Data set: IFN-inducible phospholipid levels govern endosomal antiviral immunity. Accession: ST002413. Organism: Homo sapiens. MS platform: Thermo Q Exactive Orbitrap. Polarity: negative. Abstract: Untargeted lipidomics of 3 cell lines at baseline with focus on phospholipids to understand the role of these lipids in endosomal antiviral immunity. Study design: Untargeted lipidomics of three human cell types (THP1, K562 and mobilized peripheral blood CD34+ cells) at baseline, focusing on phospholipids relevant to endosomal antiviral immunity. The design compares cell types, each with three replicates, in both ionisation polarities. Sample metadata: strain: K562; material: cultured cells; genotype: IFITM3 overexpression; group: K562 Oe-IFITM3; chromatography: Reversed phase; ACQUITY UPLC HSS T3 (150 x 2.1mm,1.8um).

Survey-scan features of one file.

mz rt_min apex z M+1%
181.098 8.03 5.3e3 - -
391.023 8.03 4.2e3 - -
150.055 8.03 3.9e3 - -
859.630 8.04 6.3e3 - -
232.062 8.04 4.8e3 - -
266.152 8.04 4.6e3 - -
172.098 8.04 4.1e3 - -
258.902 8.04 3.7e3 - -
428.340 8.05 1.6e4 - -
554.349 8.05 1.3e4 1 48
229.145 8.05 5.6e3 - -
817.584 8.05 5.2e3 - -
158.893 8.05 4.6e3 - -
262.977 8.05 4.6e3 - -
243.161 8.05 4.6e3 - -
201.941 8.05 3.8e3 - -
242.185 8.05 3.8e3 - -
580.342 8.06 1.3e4 - -
437.109 8.06 6.2e3 - -
411.167 8.06 5.0e3 - -
257.926 8.06 4.4e3 - -
207.139 8.06 4.3e3 - -
272.862 8.06 4.1e3 - -
215.005 8.06 3.7e3 - -
568.365 8.08 1.0e4 1 60
506.291 8.08 9.2e3 - -
297.048 8.08 9.1e3 - -
349.276 8.08 8.5e3 - -
257.213 8.08 4.7e3 - -
160.979 8.08 4.2e3 - -
1180.008 8.09 8.0e3 - -
325.276 8.09 6.0e3 - -
487.288 8.09 5.6e3 - -
778.571 8.09 5.4e3 - -
358.997 8.10 6.1e3 - -
166.098 8.10 5.3e3 - -
241.120 8.10 5.2e3 - -
474.173 8.10 5.0e3 - -
158.979 8.10 4.2e3 - -
237.951 8.11 6.1e3 - -
195.139 8.11 5.2e3 - -
301.219 8.11 4.4e3 - -
447.066 8.12 7.0e3 - -
183.114 8.12 6.7e3 - -
156.990 8.12 5.4e3 - -
205.110 8.12 4.5e3 - -
1380.998 8.12 4.3e3 - -
524.338 8.13 2.8e4 1 29
538.354 8.13 2.1e4 - -
341.271 8.13 2.1e4 - -
481.302 8.13 8.7e3 - -
325.313 8.13 6.9e3 - -
172.142 8.13 5.3e3 - -
826.563 8.13 5.0e3 - -
613.399 8.14 2.5e4 1 36
437.269 8.14 1.1e4 - -
503.300 8.14 8.9e3 - -
856.648 8.14 5.4e3 - -
158.978 8.14 4.9e3 - -
209.119 8.14 4.2e3 - -
227.042 8.14 3.9e3 - -
239.872 8.14 3.8e3 - -
353.144 8.15 1.2e4 - -
335.222 8.15 8.2e3 - -
321.206 8.15 7.7e3 - -
251.203 8.15 5.4e3 - -
167.071 8.15 4.6e3 - -
297.145 8.15 4.1e3 - -
327.256 8.16 1.7e4 - -
235.954 8.16 5.0e3 - -
429.343 8.16 4.8e3 - -
391.255 8.18 9.2e3 - -
412.345 8.18 8.5e3 - -
302.964 8.18 5.0e3 - -
408.193 8.18 4.9e3 - -
239.060 8.19 2.3e4 - -
349.243 8.19 1.6e4 - -
253.146 8.19 5.4e3 - -
553.179 8.19 5.3e3 - -
307.079 8.19 4.0e3 - -
368.248 8.19 3.7e3 - -
428.340 8.21 2.3e4 - -
414.324 8.21 1.3e4 - -
869.680 8.21 6.5e3 - -
165.041 8.21 6.0e3 - -
224.028 8.21 5.5e3 - -
506.150 8.21 5.4e3 - -
373.012 8.21 5.3e3 - -
519.152 8.21 4.8e3 - -
164.895 8.21 4.2e3 - -
540.369 8.22 8.0e3 - -
255.161 8.22 4.7e3 - -
201.113 8.22 4.5e3 - -
204.114 8.22 4.3e3 - -
526.353 8.23 7.7e3 - -
210.932 8.23 5.9e3 - -
337.207 8.23 4.2e3 - -
418.216 8.23 4.0e3 - -
325.168 8.24 8.7e3 - -
192.911 8.24 5.1e3 - -
